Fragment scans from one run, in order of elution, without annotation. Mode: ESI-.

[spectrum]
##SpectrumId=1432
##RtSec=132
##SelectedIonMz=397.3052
mz Intensity
61.9855 1.000
146.0350 1.000
319.2617 1.000
397.3087 1.000

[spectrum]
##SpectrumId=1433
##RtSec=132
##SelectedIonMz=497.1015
mz Intensity
74.0053 0.500
171.0560 0.500
192.0496 1.000
281.0536 0.500
353.3077 0.500

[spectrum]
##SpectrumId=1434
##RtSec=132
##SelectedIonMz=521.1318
mz Intensity
74.0065 0.187
165.0434 0.093
165.0542 0.187
171.0560 0.093
192.0496 1.000
193.0538 0.093
282.2444 0.093
287.1450 0.093
289.0912 0.093
289.1056 0.093
380.0814 0.093
436.2686 0.093

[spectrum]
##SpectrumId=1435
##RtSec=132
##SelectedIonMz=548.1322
mz Intensity
192.0379 1.000
289.1008 0.500

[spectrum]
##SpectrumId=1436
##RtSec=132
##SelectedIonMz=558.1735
mz Intensity
169.0953 0.500
171.0027 0.500
192.0477 0.750
250.0473 0.250
255.1053 0.250
281.2421 0.250
287.1402 1.000
365.1076 0.250
508.3166 0.250

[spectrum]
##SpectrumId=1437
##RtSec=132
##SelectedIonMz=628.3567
mz Intensity
61.9888 1.000
287.1450 1.000
329.2432 1.000
355.0662 0.500
474.2249 0.500
554.3074 1.000
628.3531 0.500

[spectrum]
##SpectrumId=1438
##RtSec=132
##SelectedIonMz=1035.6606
mz Intensity
192.0477 0.492
249.0595 0.492
333.0685 0.164
333.0890 0.328
554.3439 0.328
687.5231 0.164
976.5447 0.164
1035.6465 1.000

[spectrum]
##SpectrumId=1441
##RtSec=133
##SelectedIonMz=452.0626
mz Intensity
61.9855 0.246
169.0953 0.368
171.0652 0.123
171.1020 0.123
174.0610 0.246
192.0496 1.000
193.0401 0.123
244.9893 0.123
249.0573 0.123
287.1378 0.123
289.1509 0.246
397.0091 0.123

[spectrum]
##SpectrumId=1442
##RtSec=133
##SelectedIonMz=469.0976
mz Intensity
174.0573 1.000
192.0418 1.000
242.1801 1.000
291.9509 1.000
333.2916 1.000

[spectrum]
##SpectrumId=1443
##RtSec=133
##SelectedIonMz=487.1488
mz Intensity
61.9877 0.500
78.9569 0.500
80.9685 0.500
192.0496 1.000
255.1165 0.500
266.1589 0.500
289.0984 0.500
299.2320 0.500
451.2426 0.500

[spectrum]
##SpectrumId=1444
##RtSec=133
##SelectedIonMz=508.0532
mz Intensity
115.0442 0.250
149.0285 0.250
192.0399 0.250
226.0069 0.250
242.0708 0.250
255.2287 0.250
281.2538 1.000
282.2444 0.250
283.2604 1.000
287.1402 0.750
423.0805 0.250
450.1002 0.500
508.0537 0.250

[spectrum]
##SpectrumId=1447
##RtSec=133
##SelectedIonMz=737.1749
mz Intensity
192.0477 0.729
193.0518 0.132
227.2062 0.369
253.2168 0.132
254.2106 0.199
255.2310 0.199
287.1378 0.265
289.1032 0.199
301.2138 0.132
303.2315 0.199
365.1103 0.132
452.2849 0.132
548.1318 0.820
549.1323 0.132
662.4626 0.132
663.4792 0.417
687.5415 0.934
689.1710 0.745
689.5067 1.000
689.5436 0.622
690.1895 0.199
737.1655 0.265

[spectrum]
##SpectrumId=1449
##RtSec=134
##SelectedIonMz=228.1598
mz Intensity
42.0008 0.117
44.9975 0.117
59.0129 0.117
61.9888 0.352
69.0119 0.352
69.0329 0.117
79.9563 0.352
98.0112 0.117
113.0603 0.117
146.0230 0.117
148.0300 1.000
167.1402 0.235
210.1579 0.235
211.1348 0.235

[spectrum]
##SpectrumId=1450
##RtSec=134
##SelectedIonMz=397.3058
mz Intensity
59.0151 0.400
61.9854 1.000
74.0065 0.200
130.0828 0.800
130.0924 0.800
143.1103 0.400
143.1238 0.600
226.2116 0.200
261.0553 0.200
266.2137 0.400
267.1522 0.200
281.1947 0.400
317.1909 0.200
353.2942 0.200
353.3100 0.200
397.2999 0.400

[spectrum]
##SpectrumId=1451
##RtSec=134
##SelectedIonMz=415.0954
mz Intensity
71.9956 0.060
74.0065 0.447
171.0632 0.053
174.0608 0.022
192.0495 1.000
289.0981 0.022

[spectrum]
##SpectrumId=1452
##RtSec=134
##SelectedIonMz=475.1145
mz Intensity
61.9866 0.135
87.0109 0.383
114.0365 0.286
115.0456 0.090
119.9544 0.135
142.9809 0.225
149.0610 0.135
158.0234 0.135
169.0988 0.769
174.0589 0.135
192.0475 0.749
224.0358 0.135
250.0582 0.135
255.1163 0.225
268.0233 0.180
281.0486 0.135
281.2418 0.135
284.0624 0.180
287.1447 1.000
289.1077 0.135
311.0770 0.135
365.1207 0.135

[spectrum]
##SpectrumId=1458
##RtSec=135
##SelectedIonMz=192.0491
mz Intensity
41.9999 0.022
71.9896 0.234
74.0100 1.000
91.0557 0.022
117.0329 0.054

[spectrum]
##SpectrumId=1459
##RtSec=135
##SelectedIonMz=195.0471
mz Intensity
59.0161 1.000
71.9896 0.333
74.0052 1.000
75.0070 0.333
76.0033 0.333
80.9659 0.333
111.0152 0.333
116.0500 0.333
117.0299 0.667
135.0428 0.333

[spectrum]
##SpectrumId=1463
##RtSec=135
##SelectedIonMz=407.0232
mz Intensity
59.0139 0.667
61.9876 0.333
74.0076 1.000
167.0130 0.333
171.0558 0.333
192.0493 1.000

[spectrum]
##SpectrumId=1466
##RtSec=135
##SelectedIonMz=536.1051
mz Intensity
74.0052 0.098
121.0294 0.033
171.0594 0.066
174.0496 0.033
180.0284 0.033
192.0474 1.000
192.8974 0.033
193.0535 0.066
201.0176 0.033
277.0230 0.033
278.9911 0.033
289.0932 0.066
364.9674 0.033
420.0132 0.033

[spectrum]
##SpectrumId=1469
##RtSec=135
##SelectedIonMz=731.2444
mz Intensity
59.0150 0.058
78.9568 0.058
158.0233 0.116
192.0513 0.703
253.2187 0.174
254.2214 0.116
255.2351 0.232
256.2328 0.174
267.2324 0.174
268.2418 0.174
281.2369 0.116
282.2511 0.116
287.1350 0.585
289.1075 0.290
365.1151 1.000
366.1173 0.116
548.1211 0.290
548.1573 0.116
689.1663 0.414
689.4836 0.408
689.5389 0.288
689.5795 0.116

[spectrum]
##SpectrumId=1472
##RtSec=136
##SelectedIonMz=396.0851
mz Intensity
61.9898 1.000
74.0088 0.190
192.0455 0.063

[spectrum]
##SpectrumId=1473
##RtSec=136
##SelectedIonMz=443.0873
mz Intensity
74.0064 0.162
87.0134 0.048
158.0604 0.032
171.0576 0.081
174.0607 0.032
192.0455 1.000
193.0496 0.032
253.1404 0.032
255.1116 0.032
289.1004 0.048
316.0606 0.048
397.0309 0.251
398.0226 0.032

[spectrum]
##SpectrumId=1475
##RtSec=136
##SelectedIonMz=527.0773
mz Intensity
95.0185 0.122
170.9933 1.000
171.0521 0.122
192.0435 0.610
193.0477 0.366
279.2234 0.122
287.1374 0.244
288.1288 0.122
302.2214 0.244
330.2404 0.122
345.1096 0.122

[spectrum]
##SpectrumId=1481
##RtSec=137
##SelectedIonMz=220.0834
mz Intensity
41.0141 0.250
41.9981 0.500
59.0139 0.250
61.9876 0.250
63.9623 0.750
66.0137 0.500
83.0232 0.250
108.0214 0.250
108.0433 0.250
119.0342 0.250
122.0254 0.250
148.0556 0.500
150.0661 0.250
151.0489 0.250
160.0149 0.250
164.0625 0.250
178.0561 0.250
205.1042 0.250
205.1263 1.000
220.0867 0.250

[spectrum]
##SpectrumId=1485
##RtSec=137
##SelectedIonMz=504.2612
mz Intensity
87.0069 0.250
116.9250 0.250
192.0454 0.500
209.1040 0.250
227.1126 0.500
279.2305 1.000
287.1374 0.500
287.1493 0.250
304.0758 0.250
307.2645 0.500
468.2548 0.250
468.2882 0.250

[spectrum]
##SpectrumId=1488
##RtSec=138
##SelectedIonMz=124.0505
mz Intensity
61.9855 1.000
79.9576 1.000

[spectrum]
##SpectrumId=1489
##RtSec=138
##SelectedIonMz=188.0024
mz Intensity
41.9963 1.000
61.9877 1.000
110.0285 1.000
160.0488 1.000

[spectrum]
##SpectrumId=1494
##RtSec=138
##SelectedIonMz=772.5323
mz Intensity
107.0859 0.012
281.2513 0.058
282.2467 0.023
283.2461 0.073
283.2650 0.023
303.2314 0.133
304.2330 0.023
305.2436 0.023
327.2370 0.480
328.2239 0.035
328.2520 0.023
444.2760 0.023
462.2965 0.058
464.3230 0.035
506.3193 0.035
676.4995 0.023
676.5214 0.023
690.4771 0.023
698.5162 0.023
750.5359 0.383
751.5217 0.023
772.5408 1.000

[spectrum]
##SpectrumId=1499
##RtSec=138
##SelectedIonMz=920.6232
mz Intensity
327.2344 0.170
728.5380 0.283
728.5873 0.113
776.5491 0.113
800.4871 0.112
800.5586 1.000
801.5489 0.226
802.5119 0.170
802.5517 0.170
802.5756 0.226
803.5671 0.113
846.5682 0.170
846.6132 0.283
860.6040 0.113
874.4435 0.113
874.4934 0.113
874.5350 0.170
874.5599 0.170
874.6057 0.225
875.5741 0.113
875.6074 0.113
920.6193 0.226

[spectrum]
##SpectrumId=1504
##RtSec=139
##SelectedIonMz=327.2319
mz Intensity
59.0118 1.000
171.1037 0.500
211.1369 1.000
265.2563 0.500

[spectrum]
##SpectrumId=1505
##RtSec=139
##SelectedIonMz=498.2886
mz Intensity
192.0417 0.042
193.0537 0.042
498.2857 1.000

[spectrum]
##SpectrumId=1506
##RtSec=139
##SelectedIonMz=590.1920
mz Intensity
74.0029 0.163
192.0554 1.000
498.2732 0.651
498.3014 0.651
499.2837 0.163
499.3088 0.326

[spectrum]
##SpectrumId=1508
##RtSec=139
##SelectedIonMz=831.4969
mz Intensity
61.9899 0.025
253.2212 0.025
283.2461 0.091
327.2319 0.464
328.2290 0.049
329.2328 0.037
464.3109 0.049
700.4933 0.037
700.5193 0.117
700.5566 0.049
746.5032 0.025
749.5162 0.037
751.3754 0.025
757.5545 0.074
757.5970 0.061
758.5759 0.025
772.0956 0.025
774.4557 0.024
774.5378 1.000
775.5471 0.097
781.5378 0.025
831.4926 0.264

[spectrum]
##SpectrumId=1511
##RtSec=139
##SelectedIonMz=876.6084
mz Intensity
87.0083 0.047
283.2366 0.031
327.2268 0.078
328.2443 0.047
464.3109 0.047
766.5225 0.047
766.5380 0.031
766.5692 0.031
774.5261 0.856
775.5432 0.062
802.5795 1.000
803.5830 0.062
816.5444 0.031
816.5726 0.031
831.4967 0.031
840.5690 0.031
848.4581 0.047
848.5195 0.031
848.5686 0.077
849.5676 0.031

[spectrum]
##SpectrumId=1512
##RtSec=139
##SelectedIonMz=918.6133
mz Intensity
87.0135 0.151
111.0168 0.050
159.0248 0.050
283.2343 0.050
327.2319 0.151
766.5536 0.101
774.5574 0.488
775.5118 0.050
775.5549 0.101
800.0259 0.101
802.5716 1.000
803.5551 0.101
803.5750 0.151
803.6069 0.050
816.5444 0.151
816.5645 0.101
844.5538 0.151
844.5988 0.251
844.6151 0.101
876.6139 0.202
876.6430 0.101
918.6038 0.151

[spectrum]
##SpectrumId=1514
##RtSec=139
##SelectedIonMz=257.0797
mz Intensity
42.0017 1.000
83.0514 0.500
124.0563 1.000
125.0584 1.000
156.9424 0.500

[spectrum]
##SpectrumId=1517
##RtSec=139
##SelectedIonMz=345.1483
mz Intensity
59.0118 0.333
74.0222 0.667
87.0069 0.333
87.0135 0.333
112.0392 0.333
115.0441 0.333
165.0540 0.333
166.1281 0.667
235.1403 1.000

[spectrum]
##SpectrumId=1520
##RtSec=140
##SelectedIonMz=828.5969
mz Intensity
61.9888 0.110
281.2488 0.066
303.2337 0.088
305.2410 0.044
327.2368 0.044
464.3015 0.044
702.5362 0.044
742.5346 0.044
746.5220 0.156
747.5052 0.044
750.5394 0.796
751.5444 0.066
752.2226 0.044
753.5527 0.044
754.5868 1.000
755.5753 0.088
774.5413 0.066
776.5566 0.305
777.5515 0.066
778.5666 0.110
824.5175 0.088
824.5538 0.088

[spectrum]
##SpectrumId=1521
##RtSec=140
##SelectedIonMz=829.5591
mz Intensity
61.9888 0.055
281.2488 0.083
282.2536 0.055
327.2317 0.083
328.2365 0.055
490.3255 0.055
746.4990 0.083
746.5182 0.110
746.5527 0.083
747.5013 0.083
747.5475 0.110
748.5275 0.055
750.5201 0.168
754.5675 1.000
755.5676 0.653
756.5682 0.055
776.5370 0.055
776.5684 0.182
778.5666 0.083
779.5589 0.083
829.5485 0.137
829.5646 0.109

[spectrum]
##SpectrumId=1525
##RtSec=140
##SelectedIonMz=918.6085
mz Intensity
87.0122 0.045
129.0496 0.022
129.0607 0.022
281.2441 0.045
283.2460 0.045
327.2292 0.089
488.3082 0.022
506.3285 0.022
746.4913 0.022
776.5410 0.067
776.5566 0.022
776.5801 0.067
778.5666 0.111
816.5521 1.000
817.5562 0.111
817.5803 0.067
844.5820 0.186
845.5991 0.045
890.5764 0.176
890.6226 0.089
891.5831 0.067
918.6204 0.089

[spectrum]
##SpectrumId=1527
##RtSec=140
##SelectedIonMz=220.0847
mz Intensity
148.0522 0.500
149.0575 0.500
151.0507 0.500
205.1204 1.000

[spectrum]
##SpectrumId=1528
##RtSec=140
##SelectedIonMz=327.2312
mz Intensity
59.0118 0.500
183.1318 1.000
265.2539 0.500
327.2266 0.500

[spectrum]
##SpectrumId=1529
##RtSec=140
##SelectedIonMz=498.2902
mz Intensity
192.0533 0.027
214.0440 0.027
301.2086 0.027
327.2215 0.027
379.3007 0.027
498.2886 1.000

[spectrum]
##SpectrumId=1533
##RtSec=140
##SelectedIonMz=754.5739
mz Intensity
279.2306 0.045
281.2441 0.491
282.2418 0.030
303.2263 0.276
303.2581 0.029
304.2451 0.045
305.2459 0.074
306.2557 0.030
307.2598 0.030
331.2652 0.074
464.3046 0.045
464.3257 0.059
676.5137 0.045
700.5264 0.030
726.5364 0.084
726.5743 0.030
748.1777 0.030
750.5317 0.875
751.5406 0.059
754.5753 1.000

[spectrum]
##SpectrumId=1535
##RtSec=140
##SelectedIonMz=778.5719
mz Intensity
61.9910 0.025
281.2488 0.025
283.2412 0.051
303.2288 0.324
304.2279 0.025
305.2508 0.075
327.2343 0.298
328.2339 0.063
328.2492 0.038
329.2581 0.063
464.2955 0.051
464.3167 0.080
700.5190 0.190
701.5309 0.038
704.5264 0.063
704.5488 0.038
728.5527 0.077
728.5755 0.087
754.5829 0.080
774.5452 1.000
775.5389 0.134
778.5627 0.824

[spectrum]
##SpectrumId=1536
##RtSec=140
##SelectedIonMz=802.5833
mz Intensity
281.2441 0.133
283.2389 0.021
303.2288 0.070
327.2266 0.028
329.2530 0.021
700.5339 0.021
704.5226 0.021
728.5565 1.000
729.5657 0.037
752.5463 0.028
774.5413 0.102
778.5627 0.199
779.5432 0.021

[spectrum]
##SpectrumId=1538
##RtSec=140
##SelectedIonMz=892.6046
mz Intensity
87.0082 0.077
281.2559 0.077
303.2386 0.052
327.2317 0.052
329.2479 0.052
728.5604 0.290
729.5582 0.052
750.5355 0.052
752.5463 0.834
753.5643 0.103
774.5257 0.052
774.5804 0.052
776.5214 0.052
776.5488 0.077
778.5823 0.052
802.5473 0.103
817.5482 0.103
818.5609 1.000
819.5743 0.129
819.5984 0.077
826.5806 0.129
826.6048 0.103

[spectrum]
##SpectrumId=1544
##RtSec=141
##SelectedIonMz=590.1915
mz Intensity
74.0052 0.250
74.0161 0.250
171.0521 0.250
192.0416 1.000
255.2149 0.250
255.2396 0.500
281.2393 0.250
289.0812 0.250
329.2427 0.250
329.2631 0.250
480.3053 0.500
480.3299 0.250
554.3828 0.250
555.2598 0.250
555.2797 0.250

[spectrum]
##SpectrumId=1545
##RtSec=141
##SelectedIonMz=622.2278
mz Intensity
192.0474 1.000
255.1071 0.333
287.1231 0.667
287.1422 1.000
365.1151 1.000
365.1339 0.333

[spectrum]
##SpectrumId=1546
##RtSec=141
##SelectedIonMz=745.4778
mz Intensity
163.1478 0.026
177.1647 0.026
229.1969 0.038
253.2120 0.026
254.2124 0.026
255.2283 0.156
256.2328 0.149
281.2487 0.564
282.2487 0.665
283.2411 0.345
283.2648 0.038
301.2109 0.038
301.2280 0.026
327.2367 1.000
328.2364 0.026
418.2497 0.038
418.2785 0.038
435.2618 0.026
436.2797 0.238
462.2961 0.026
480.3176 0.038
481.2943 0.051

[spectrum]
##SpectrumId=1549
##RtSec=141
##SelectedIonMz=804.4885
mz Intensity
61.9898 0.051
255.2351 0.126
281.2558 0.135
283.2482 0.051
303.2238 0.051
327.2239 0.101
329.2478 0.101
357.2853 0.051
722.5118 0.101
729.5654 0.076
730.5640 1.000
731.5403 0.076
731.5746 0.076
744.5535 0.101
745.5546 0.076
745.5776 0.076
746.5063 0.101
754.5363 0.076
754.5710 0.218
782.5706 0.101
784.5805 0.331
804.4987 0.240

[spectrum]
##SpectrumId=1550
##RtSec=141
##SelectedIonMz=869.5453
mz Intensity
61.9876 0.585
255.2373 0.119
282.2582 0.079
327.2341 0.079
329.2580 0.079
357.2747 0.079
722.4854 0.079
722.5118 0.119
729.5313 0.079
730.5564 0.571
731.5328 0.079
731.5555 0.079
784.5687 0.119
794.5737 0.283
795.5602 1.000
796.5871 0.119
804.4429 0.158
804.4946 0.118
804.5226 0.156
804.5544 0.269
804.5823 0.809
805.5392 0.158

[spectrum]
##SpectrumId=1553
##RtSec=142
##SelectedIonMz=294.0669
mz Intensity
124.0531 1.000

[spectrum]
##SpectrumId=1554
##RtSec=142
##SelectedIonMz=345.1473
mz Intensity
41.9981 0.333
59.0161 0.333
74.0149 0.333
74.0233 0.667
87.0108 0.667
96.9623 0.333
124.0516 0.667
124.0578 0.333
166.1208 0.333
178.1274 0.667
197.0608 0.333
207.1539 0.667
218.1129 0.333
235.1402 1.000
267.1429 0.333
299.1514 0.667
311.1660 0.667

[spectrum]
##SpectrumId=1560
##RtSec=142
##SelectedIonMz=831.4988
mz Intensity
61.9898 0.106
87.0069 0.053
281.2440 0.079
282.2464 0.079
303.2360 0.053
327.2239 0.053
744.5267 0.053
746.5102 0.106
749.5308 0.079
752.5460 0.633
753.5640 0.053
756.5215 0.053
757.5693 0.490
770.5457 0.053
770.5768 0.053
771.5640 0.156
772.5323 0.106
776.5563 0.106
798.5752 0.079
826.5399 0.079
826.5762 0.106
831.4959 1.000

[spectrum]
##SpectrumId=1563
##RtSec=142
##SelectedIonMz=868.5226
mz Intensity
61.9921 0.046
87.0082 0.046
255.2261 0.031
256.2418 0.031
281.2417 0.031
303.2213 0.031
303.2433 0.031
305.2482 0.046
327.2239 0.046
764.5001 0.062
765.5300 0.031
790.5467 0.978
791.5189 0.147
793.5363 0.046
793.5680 0.046
794.5658 1.000
795.5563 0.062
795.5999 0.046
818.5847 0.046
864.5443 0.077
864.5609 0.077
864.6022 0.061

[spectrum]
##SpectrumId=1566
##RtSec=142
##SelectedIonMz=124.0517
mz Intensity
61.9843 1.000
79.9588 1.000

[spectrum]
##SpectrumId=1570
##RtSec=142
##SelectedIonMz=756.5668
mz Intensity
267.2370 0.022
281.2511 0.057
283.2388 0.119
327.2265 0.323
436.2885 0.061
746.5142 1.000
747.5203 0.121

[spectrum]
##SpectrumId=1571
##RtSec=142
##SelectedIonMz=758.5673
mz Intensity
78.9593 0.042
253.2143 0.042
255.2284 0.063
267.2278 0.105
267.2439 0.042
269.2415 0.084
281.2487 0.564
282.2653 0.063
283.2601 0.063
327.2342 0.105
375.2204 0.042
436.2797 0.042
477.2400 0.042
494.3129 0.063
671.4575 0.063
685.5267 0.042
746.5026 0.543
746.5756 0.062
747.4973 0.105
747.5357 0.063
756.5526 0.276
758.5598 1.000

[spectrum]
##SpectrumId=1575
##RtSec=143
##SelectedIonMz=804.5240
mz Intensity
253.2210 0.030
255.2351 0.056
267.2278 0.039
281.2487 0.145
303.2434 0.030
327.2316 0.030
722.4968 0.123
722.5157 0.049
728.5526 0.030
729.5656 0.030
730.5640 1.000
731.5214 0.052
731.5480 0.039
744.5460 0.076
746.5142 0.030
754.5596 0.030
764.5080 0.116
784.5097 0.029
784.5609 0.061

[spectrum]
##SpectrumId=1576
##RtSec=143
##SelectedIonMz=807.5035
mz Intensity
61.9898 0.076
255.2261 0.051
255.2351 0.051
267.2209 0.051
281.2440 0.076
722.4968 0.076
730.5375 1.000
730.6134 0.158
731.5594 0.076
731.5784 0.128
733.5485 0.102
744.5344 0.076
764.5041 0.076
764.5352 0.128
784.5845 0.102
804.4509 0.076
804.4987 0.101
804.5226 0.101
804.5944 0.384
804.6382 0.101
805.5632 0.102
807.5146 0.356

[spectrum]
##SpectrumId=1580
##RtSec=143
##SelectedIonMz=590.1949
mz Intensity
74.0040 0.086
171.0484 0.043
192.0474 1.000
283.2364 0.086
289.0956 0.043
327.2164 0.086
327.2342 0.086
333.0962 0.043

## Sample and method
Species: Homo sapiens
Mass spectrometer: ABI Sciex 6600 TripleTOF
Sample: material: Cultured cells; strain: PLC/PRF/5 (PLC) hepatocellular carcinoma cell line; genotype: circLARP2 knockout; chromatography: HILIC; ACQUITY UPLC BEH Amide (100 x 2.1mm,1.7um)
Title: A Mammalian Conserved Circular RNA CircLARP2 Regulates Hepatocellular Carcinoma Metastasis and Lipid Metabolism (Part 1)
